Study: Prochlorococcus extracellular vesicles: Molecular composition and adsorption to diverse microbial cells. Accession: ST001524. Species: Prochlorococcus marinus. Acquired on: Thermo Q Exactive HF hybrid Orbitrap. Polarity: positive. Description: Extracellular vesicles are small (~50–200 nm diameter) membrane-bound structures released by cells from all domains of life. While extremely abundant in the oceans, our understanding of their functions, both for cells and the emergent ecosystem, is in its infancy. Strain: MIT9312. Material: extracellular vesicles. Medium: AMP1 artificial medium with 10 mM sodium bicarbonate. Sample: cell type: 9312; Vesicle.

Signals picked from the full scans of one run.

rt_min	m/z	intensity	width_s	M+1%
4.38	188.201	4.2e4	6	-
4.41	192.123	7.2e4	27	-
4.41	304.285	4.4e4	154	-
4.44	262.201	1.7e5	14	-
4.46	142.119	1.7e5	13	-
4.47	206.139	4.9e4	24	-
4.47	476.265	4.5e4	14	-
4.49	226.128	5.6e4	29	-
4.55	209.102	1.6e5	26	-
4.55	89.080	5.9e4	19	-
4.59	231.084	1.2e5	29	-
4.59	117.103	1.0e5	8	-
4.59	204.124	4.8e4	82	-
4.65	155.129	7.1e4	165	-
4.67	482.405	5.6e4	202	-
4.70	420.332	4.2e4	63	-
4.73	102.034	4.3e4	49	-
4.75	124.041	6.7e4	36	-
4.75	121.043	6.0e4	14	-
4.78	141.202	5.7e4	11	-
4.80	438.379	1.0e5	212	-
4.83	85.051	5.3e4	11	-
4.83	334.022	4.9e4	247	-
4.84	144.081	6.0e4	26	-
4.86	181.102	5.1e4	28	-
4.86	120.081	4.6e4	69	-
4.86	207.124	4.3e4	87	-
4.88	394.353	1.1e5	220	-
4.88	104.107	8.0e4	25	-
4.88	194.997	4.2e4	23	-
4.89	283.166	2.6e5	43	-
4.89	266.007	5.3e4	263	-
4.89	436.152	4.9e4	27	-
4.91	180.138	5.8e4	183	-
4.91	408.368	5.8e4	172	-
4.91	238.119	5.6e4	265	-
4.91	220.119	4.4e4	116	-
4.91	94.930	4.4e4	38	-
4.91	375.049	4.2e4	52	-
4.92	142.119	1.7e5	9	-
4.92	251.991	8.2e4	328	-
4.92	406.203	4.8e4	153	-
4.96	124.041	5.9e4	8	-
4.97	120.102	1.2e5	12	-
4.97	180.079	6.9e4	16	-
4.97	182.173	5.2e4	281	-
4.99	350.326	5.2e4	188	-
4.99	172.206	4.6e4	43	-
5.02	259.173	1.2e5	20	-
5.03	112.062	1.1e5	16	-
5.03	494.042	4.9e4	111	-
5.05	283.668	7.8e4	44	-
5.05	168.102	7.0e4	33	-
5.05	352.201	5.9e4	109	-
5.07	144.102	1.4e5	48	-
5.07	250.892	9.0e4	24	-
5.07	187.058	7.2e4	45	-
5.07	399.308	5.4e4	113	-
5.07	457.350	4.8e4	93	-
5.07	425.287	4.6e4	98	-
5.07	195.088	4.5e4	13	-
5.07	326.900	4.5e4	51	-
5.07	277.095	4.3e4	21	-
5.08	142.119	1.9e5	6	-
5.08	555.318	5.1e4	156	-
5.11	531.201	3.1e5	88	17
5.11	382.149	5.3e4	24	-
5.15	452.147	2.0e5	121	-
5.15	306.030	8.2e4	265	-
5.15	138.092	5.0e4	39	-
5.16	384.156	1.4e5	27	29
5.16	392.098	7.3e4	111	-
5.16	506.040	4.7e4	150	-
5.18	405.135	1.3e5	27	-
5.18	194.128	4.5e4	36	-
5.18	492.324	4.3e4	151	-
5.20	234.918	1.5e5	131	-
5.20	340.882	4.3e4	25	-
5.21	285.029	7.5e4	261	-
5.23	183.113	4.9e4	95	-
5.24	151.035	4.6e4	159	-
5.26	443.334	6.5e4	55	-
5.28	216.159	1.2e5	31	-
5.28	181.097	8.7e4	30	-
5.28	496.421	4.6e4	17	-
5.29	124.041	5.3e4	21	-
5.31	332.186	5.2e4	113	-
5.31	313.044	4.8e4	201	-
5.33	146.081	1.1e5	23	-
5.34	142.123	7.2e4	16	-
5.36	294.952	7.7e4	273	-
5.39	124.041	5.1e4	16	-
5.46	136.062	3.7e5	20	-
5.46	94.546	4.2e4	23	-
5.47	310.925	6.0e4	141	-
5.47	113.060	4.9e4	169	-
5.47	96.922	4.7e4	78	-
5.47	244.154	4.5e4	46	-
5.52	351.952	5.7e4	193	-
5.54	335.978	1.7e5	251	-
